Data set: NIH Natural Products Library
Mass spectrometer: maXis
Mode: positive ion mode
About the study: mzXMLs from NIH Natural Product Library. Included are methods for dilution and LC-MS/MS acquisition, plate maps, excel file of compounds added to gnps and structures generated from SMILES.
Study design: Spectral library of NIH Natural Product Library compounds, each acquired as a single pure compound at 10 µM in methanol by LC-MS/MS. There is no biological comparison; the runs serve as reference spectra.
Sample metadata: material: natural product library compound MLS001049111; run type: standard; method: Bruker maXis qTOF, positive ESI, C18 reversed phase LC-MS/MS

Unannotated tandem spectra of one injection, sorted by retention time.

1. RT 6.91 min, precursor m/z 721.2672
121.066|91,158.960|77,252.869|86,276.716|74,
282.955|61,293.204|84,329.209|68,355.286|68,
368.807|67,372.155|72,374.304|60,381.205|77,
437.187|75,468.847|58,477.267|100,481.328|61,
517.767|58,524.820|56,528.035|61,557.649|75,
676.474|60,688.422|60

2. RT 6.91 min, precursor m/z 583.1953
145.048|69,158.965|82,181.093|89,216.173|69,
222.905|72,223.161|69,226.117|80,230.138|82,
233.086|61,251.125|70,297.174|67,301.133|69,
310.313|70,314.033|67,362.201|70,415.328|100,
432.075|94,488.309|93,503.918|65,523.316|67,
565.412|76,583.198|63

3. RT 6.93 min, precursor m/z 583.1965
119.085|59,123.119|88,149.096|69,158.963|92,
163.069|92,174.044|82,176.075|80,211.102|84,
212.104|82,229.113|98,230.934|61,247.051|65,
298.868|71,307.155|94,311.256|65,331.194|65,
340.212|67,374.304|75,419.222|77,442.295|63,
523.357|100,559.126|71

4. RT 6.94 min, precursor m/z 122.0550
100.286|43,106.064|100,107.072|33

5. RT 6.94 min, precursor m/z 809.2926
132.998|81,158.957|100,160.974|92,184.889|98,
203.060|72,226.948|94,235.169|100,264.867|81,
304.159|81,327.020|81,330.231|81,371.168|79,
386.164|79,403.948|83,471.752|83,473.824|83,
490.810|77,524.847|98,527.175|79,559.187|94,
634.070|89,677.478|87

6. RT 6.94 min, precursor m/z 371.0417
112.984|41,119.085|47,125.022|69,161.136|52,
211.088|38,265.022|33,268.119|41,268.263|43,
284.977|60,324.330|33,368.424|34,369.387|44,
369.428|100

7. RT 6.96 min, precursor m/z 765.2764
128.949|91,184.887|75,209.916|77,250.167|79,
250.189|66,304.294|64,344.850|74,346.787|74,
349.898|77,354.834|74,362.932|72,400.193|77,
453.169|81,458.267|100,479.199|89,516.853|75,
533.036|64,609.259|68,630.922|72,726.373|70,
727.382|68,745.513|62

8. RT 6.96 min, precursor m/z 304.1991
212.237|100,231.115|44,258.096|30,266.103|24

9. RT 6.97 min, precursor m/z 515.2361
106.066|93,115.022|66,119.014|62,143.011|61,
147.093|66,156.132|86,181.037|79,185.074|57,
199.073|71,207.873|73,235.187|100,252.879|79,
258.093|59,259.107|55,274.971|71,336.179|57,
369.277|59,377.983|84,404.236|66,432.228|79,
454.763|86,477.345|70

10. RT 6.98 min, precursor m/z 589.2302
95.868|100,129.986|71,182.885|70,255.729|77,
286.148|95,299.047|75,331.180|71,335.202|71,
346.808|73,386.189|89,393.215|95,419.276|100,
428.039|70,462.213|71,474.853|75,476.216|75,
485.836|98,503.815|82,520.857|82,561.058|88,
587.190|100,589.222|82

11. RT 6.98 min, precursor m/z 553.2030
140.075|44,192.885|40,207.125|53,216.929|36,
217.105|41,225.071|44,227.226|59,230.919|32,
237.894|42,251.100|31,263.202|43,309.157|33,
311.284|36,313.176|100,332.181|31,357.155|53,
385.174|59,386.184|42,393.951|44,550.644|49,
551.337|33,551.381|34

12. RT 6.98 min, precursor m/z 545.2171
181.115|88,239.194|100,283.254|54,284.269|73,
320.165|57,325.324|58,343.016|63,358.258|61,
362.827|49,381.237|66,424.197|52,431.199|57,
450.348|48,453.725|57,479.278|78,485.262|48,
499.371|49,518.411|55,533.800|48,535.042|66,
542.322|49,543.330|67

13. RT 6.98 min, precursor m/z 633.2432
184.884|71,213.021|60,227.952|54,243.945|69,
248.954|52,305.229|65,331.090|67,346.767|69,
346.793|83,351.248|89,361.323|75,371.150|63,
390.156|73,399.219|56,405.851|65,437.237|73,
437.978|71,438.249|100,496.304|56,553.241|98,
631.438|69,633.249|52

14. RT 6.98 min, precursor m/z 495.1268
105.033|49,121.066|45,137.099|46,139.077|100,
151.076|38,165.048|41,167.069|41,185.081|90,
208.063|38,225.075|42,227.091|39,248.166|49,
287.004|38,323.145|52,339.255|57,341.197|39,
383.162|43,435.262|48,435.300|45,492.412|40,
493.281|66,493.340|46

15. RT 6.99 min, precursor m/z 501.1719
107.009|69,107.999|69,177.046|90,182.901|92,
184.893|65,185.893|57,203.174|100,208.100|100,
226.941|61,235.918|57,244.773|59,286.094|76,
288.933|67,337.209|63,373.123|57,379.188|73,
380.988|92,437.241|51,443.347|59,464.179|55,
499.300|63,499.375|76

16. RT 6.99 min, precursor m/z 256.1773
98.104|100,102.090|63,111.128|63,116.098|53,
130.122|66,156.180|42,194.134|39,212.194|47,
214.197|53,225.101|56,234.935|39,253.890|53,
254.245|65

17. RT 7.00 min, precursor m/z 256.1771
102.092|89,104.091|96,118.964|78,130.124|80,
139.118|91,166.074|74,170.167|76,237.225|100

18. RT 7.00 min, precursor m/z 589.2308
163.079|95,175.136|57,184.976|49,205.122|69,
264.184|67,268.129|46,281.294|51,289.209|64,
296.906|69,306.684|100,316.199|75,334.208|58,
335.194|70,361.262|52,387.758|66,393.214|67,
399.131|55,411.375|70,550.300|58,568.303|61,
575.132|55,586.326|58

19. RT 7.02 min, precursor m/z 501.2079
137.055|75,159.111|67,167.074|74,183.067|84,
183.102|77,224.098|65,238.158|100,239.052|68,
281.992|74,299.136|79,299.174|70,305.155|90,
354.657|86,368.971|67,382.952|74,388.923|70,
390.887|91,415.170|68,426.253|74,433.187|84,
499.268|81,499.303|77

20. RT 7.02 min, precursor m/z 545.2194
129.981|56,135.001|64,139.085|84,140.141|58,
143.016|55,247.148|79,294.705|58,306.761|56,
311.112|61,321.323|56,379.175|71,397.185|66,
408.831|66,416.810|74,430.091|60,447.210|68,
463.163|56,510.259|100,514.417|61,520.979|53,
533.114|100,543.390|74

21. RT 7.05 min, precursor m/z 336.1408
110.096|6,150.090|8,152.106|9,194.080|5,
195.088|11,224.128|100,225.130|13

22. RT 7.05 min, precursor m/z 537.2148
119.083|78,128.956|65,143.085|78,161.075|98,
179.125|65,184.098|93,204.111|95,205.128|93,
209.132|73,221.120|75,241.035|76,252.126|64,
275.248|64,284.112|75,307.197|91,311.338|76,
362.167|87,422.809|69,504.812|71,533.382|75,
535.325|100,535.360|82

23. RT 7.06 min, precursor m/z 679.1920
162.090|58,176.099|62,219.168|100,267.118|58,
280.147|57,305.167|57,314.139|62,320.853|57,
323.138|58,323.191|74,353.281|61,411.109|65,
418.763|64,461.702|72,516.505|58,540.359|58,
565.427|57,571.811|62,608.504|72,648.861|67,
668.959|67,677.479|58

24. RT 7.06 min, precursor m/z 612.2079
113.054|86,154.088|74,168.094|81,175.137|65,
187.110|91,197.084|72,239.094|65,242.109|75,
270.979|70,299.102|77,325.120|88,385.191|100,
402.958|67,403.141|63,407.718|72,501.339|72,
505.317|72,539.808|74,543.496|61,567.241|63,
579.762|74,604.867|79

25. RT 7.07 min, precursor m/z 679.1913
128.958|48,159.087|49,204.809|44,219.176|93,
269.190|48,273.179|48,323.174|48,353.277|55,
371.169|62,372.424|57,394.960|59,493.204|48,
495.239|64,515.773|69,532.279|48,553.527|45,
606.616|52,624.362|50,653.432|62,668.233|57,
669.541|58,677.460|100

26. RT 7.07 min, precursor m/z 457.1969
119.070|71,135.084|81,150.871|50,159.076|76,
168.040|55,199.112|74,211.002|78,282.066|90,
300.930|50,305.132|67,341.326|81,344.208|45,
363.741|79,366.270|81,381.816|88,387.194|43,
408.321|88,415.236|55,421.333|83,432.212|100,
450.141|45,450.978|71

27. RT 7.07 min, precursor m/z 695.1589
158.962|41,163.077|39,245.007|37,254.953|61,
273.715|34,284.115|39,288.923|40,291.136|42,
320.863|38,321.266|39,367.280|45,371.146|35,
412.151|36,422.834|35,434.753|53,439.079|37,
472.718|39,557.293|44,691.444|43,691.487|100,
692.455|58,693.489|83

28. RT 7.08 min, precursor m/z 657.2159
107.049|15,140.004|13,147.084|14,149.058|15,
161.083|10,163.111|67,164.115|12,205.121|11,
210.158|10,219.174|53,220.170|11,267.123|92,
268.125|26,323.184|100,324.188|21,415.178|39,
416.194|12,433.191|10,434.185|11,471.238|21,
527.300|13,528.299|13

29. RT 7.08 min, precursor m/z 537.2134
176.120|53,197.076|64,200.945|56,235.103|91,
239.207|89,242.127|82,284.988|65,290.169|60,
294.979|84,307.187|49,310.110|76,345.202|55,
364.186|49,369.217|82,385.184|60,422.228|85,
423.215|51,534.349|100,534.377|67,534.435|56,
535.319|82,535.356|56

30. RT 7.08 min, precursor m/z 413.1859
142.937|45,144.924|71,145.073|100,217.111|93,
219.059|38,223.057|91,239.142|80,246.080|82,
320.796|85,327.972|53,329.907|78,334.812|62,
355.127|67,356.903|65,363.127|51,371.171|93,
377.326|58,385.426|42,389.127|89,392.271|78,
393.730|73,411.303|42
